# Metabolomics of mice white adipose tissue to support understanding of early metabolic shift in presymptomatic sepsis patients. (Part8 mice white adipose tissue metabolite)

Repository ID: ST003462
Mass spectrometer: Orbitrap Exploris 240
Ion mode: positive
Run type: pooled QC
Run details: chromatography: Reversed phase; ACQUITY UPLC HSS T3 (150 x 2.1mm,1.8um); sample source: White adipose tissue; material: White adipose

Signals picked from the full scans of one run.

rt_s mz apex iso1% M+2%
485 183.174 1.7e5 - -
485 281.174 1.1e5 - -
485 446.254 8.1e5 - -
485 381.298 7.2e5 28 -
485 437.193 6.8e5 - -
485 271.188 3.6e5 - -
485 223.169 3.1e5 - -
485 115.112 2.1e5 - -
485 341.305 1.9e5 - -
485 117.091 1.5e5 - -
485 241.180 1.3e5 - -
485 325.200 1.1e5 - -
485 265.179 9.9e4 - -
485 399.236 9.5e4 - -
486 616.177 6.1e5 47 -
486 254.211 4.4e5 - -
486 236.164 3.8e5 - -
486 359.316 3.8e5 - -
486 272.222 3.5e5 - -
486 620.364 3.0e5 - -
487 230.248 7.5e5 - -
487 225.091 3.6e5 - -
487 225.185 1.7e5 - -
487 189.978 9.7e4 - -
487 217.122 8.5e5 - -
487 214.253 5.3e5 - -
487 225.128 4.5e5 - -
487 283.188 2.5e5 - -
487 74.060 2.0e5 - -
487 175.148 1.3e5 - -
487 553.408 1.1e5 - -
487 267.157 1.0e5 - -
487 158.097 9.5e4 - -
487 201.164 9.4e4 - -
488 331.217 3.3e5 - -
488 226.217 2.1e5 - -
488 91.054 1.1e5 - -
488 111.080 1.0e5 - -
489 129.055 7.8e5 - -
489 430.347 7.5e5 - -
